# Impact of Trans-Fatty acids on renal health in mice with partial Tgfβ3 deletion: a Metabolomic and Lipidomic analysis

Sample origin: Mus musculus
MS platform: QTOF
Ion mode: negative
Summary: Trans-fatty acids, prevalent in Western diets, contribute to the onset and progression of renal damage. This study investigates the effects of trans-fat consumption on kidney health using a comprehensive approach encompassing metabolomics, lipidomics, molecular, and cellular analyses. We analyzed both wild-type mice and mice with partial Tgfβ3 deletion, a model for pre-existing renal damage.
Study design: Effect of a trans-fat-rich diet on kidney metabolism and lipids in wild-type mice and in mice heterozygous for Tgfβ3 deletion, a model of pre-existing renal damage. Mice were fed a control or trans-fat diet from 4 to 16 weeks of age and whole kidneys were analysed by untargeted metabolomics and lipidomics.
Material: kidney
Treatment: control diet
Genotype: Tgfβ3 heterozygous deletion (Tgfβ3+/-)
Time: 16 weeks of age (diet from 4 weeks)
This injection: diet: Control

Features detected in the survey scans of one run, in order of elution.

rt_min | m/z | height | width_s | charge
4.38 | 473.283 | 2.2e3 | 15 | 1
4.38 | 662.403 | 1.1e3 | 17 | 1
4.38 | 142.897 | 9.8e2 | 170 | -
4.38 | 668.236 | 9.6e2 | 14 | -
4.40 | 365.210 | 4.3e3 | 8 | -
4.40 | 460.213 | 2.3e3 | 11 | -
4.40 | 656.395 | 2.2e3 | 8 | 1
4.40 | 422.153 | 2.2e3 | 10 | -
4.40 | 442.168 | 2.1e3 | 9 | 1
4.40 | 418.166 | 1.9e3 | 10 | -
4.40 | 467.190 | 1.9e3 | 11 | -
4.40 | 627.441 | 1.8e3 | 5 | -
4.40 | 377.229 | 1.6e3 | 10 | -
4.40 | 510.161 | 1.5e3 | 10 | 1
4.40 | 463.232 | 1.2e3 | 14 | -
4.40 | 313.182 | 1.1e3 | 10 | -
4.40 | 914.538 | 1.0e3 | 97 | 1
4.41 | 403.228 | 3.9e3 | 9 | 1
4.41 | 384.161 | 3.9e3 | 8 | 1
4.41 | 594.217 | 3.2e3 | 12 | 1
4.41 | 481.206 | 2.6e3 | 10 | -
4.41 | 355.159 | 2.5e3 | 8 | -
4.41 | 455.208 | 2.1e3 | 10 | -
4.41 | 391.135 | 2.0e3 | 11 | -
4.41 | 601.443 | 1.8e3 | 5 | -
4.41 | 363.214 | 1.8e3 | 10 | -
4.41 | 356.164 | 1.8e3 | 8 | -
4.41 | 357.171 | 1.6e3 | 12 | -
4.41 | 642.413 | 1.4e3 | 4 | -
4.41 | 437.232 | 1.4e3 | 13 | -
4.41 | 299.026 | 1.4e3 | 84 | -
4.41 | 381.106 | 1.2e3 | 8 | -
4.41 | 469.150 | 1.1e3 | 10 | -
4.41 | 900.950 | 1.1e3 | 57 | -
4.41 | 424.151 | 1.1e3 | 9 | -
4.41 | 453.210 | 1.0e3 | 7 | -
4.41 | 731.957 | 1.0e3 | 155 | -
4.41 | 611.397 | 1.0e3 | 6 | -
4.41 | 369.214 | 9.8e2 | 9 | -
4.41 | 646.368 | 9.8e2 | 7 | -
4.41 | 164.895 | 9.5e2 | 87 | -
4.41 | 453.178 | 9.4e2 | 13 | -
4.43 | 385.191 | 3.2e3 | 9 | 1
4.43 | 580.362 | 3.2e3 | 10 | 1
4.43 | 436.133 | 1.9e3 | 8 | -
4.43 | 441.192 | 1.3e3 | 11 | -
4.43 | 492.186 | 1.2e3 | 12 | -
4.43 | 340.172 | 1.0e3 | 8 | -
4.43 | 563.091 | 9.9e2 | 13 | -
4.43 | 500.168 | 9.7e2 | 10 | -
4.43 | 98.939 | 9.6e2 | 44 | -
4.45 | 694.956 | 2.9e3 | 263 | 1
4.45 | 491.246 | 1.0e3 | 12 | -
4.46 | 146.899 | 1.5e3 | 225 | -
4.46 | 682.057 | 1.4e3 | 135 | -
4.46 | 160.893 | 1.2e3 | 140 | -
4.46 | 706.429 | 1.0e3 | 15 | -
4.46 | 138.945 | 1.0e3 | 42 | -
4.46 | 520.198 | 1.0e3 | 10 | -
4.46 | 881.947 | 9.7e2 | 197 | -
4.50 | 594.378 | 2.9e3 | 15 | 1
4.50 | 305.249 | 1.4e3 | 8 | -
4.50 | 636.386 | 1.2e3 | 10 | 1
4.53 | 680.059 | 2.7e3 | 406 | -
4.56 | 477.067 | 9.7e2 | 199 | -
4.58 | 494.325 | 1.0e3 | 14 | -
4.60 | 452.287 | 1.7e3 | 21 | -
4.61 | 630.378 | 2.0e3 | 32 | 1
4.61 | 532.301 | 1.1e3 | 11 | -
4.61 | 248.964 | 1.0e3 | 20 | -
4.65 | 123.005 | 1.0e3 | 253 | -
4.68 | 466.328 | 1.5e3 | 11 | -
4.70 | 502.224 | 1.5e3 | 12 | -
4.70 | 156.996 | 9.6e2 | 271 | -
4.71 | 180.900 | 1.0e3 | 25 | -
4.76 | 352.859 | 1.7e3 | 49 | -
4.76 | 236.951 | 1.2e3 | 30 | -
4.76 | 625.105 | 1.0e3 | 290 | 1
4.80 | 206.988 | 3.3e3 | 6 | -
4.80 | 180.917 | 1.7e3 | 58 | -
4.80 | 471.333 | 1.2e3 | 12 | -
4.80 | 551.086 | 9.6e2 | 241 | -
4.81 | 644.393 | 1.6e3 | 10 | -
4.83 | 239.905 | 1.6e3 | 385 | -
4.88 | 582.378 | 1.9e3 | 23 | -
4.88 | 149.908 | 1.7e3 | 539 | -
4.88 | 486.229 | 1.2e3 | 12 | -
4.88 | 518.200 | 1.0e3 | 12 | -
4.88 | 463.245 | 1.0e3 | 13 | -
4.90 | 415.228 | 3.8e3 | 13 | 1
4.90 | 472.178 | 3.8e3 | 11 | 1
4.90 | 427.179 | 3.8e3 | 12 | 1
4.90 | 429.244 | 2.1e3 | 12 | 1
4.90 | 391.224 | 2.1e3 | 12 | -
4.90 | 411.207 | 2.0e3 | 12 | 1
4.90 | 417.151 | 1.3e3 | 11 | -
4.90 | 444.181 | 1.0e3 | 12 | -
4.90 | 536.177 | 9.4e2 | 12 | -
4.91 | 349.237 | 2.6e3 | 12 | 1
4.91 | 620.232 | 2.0e3 | 13 | 1
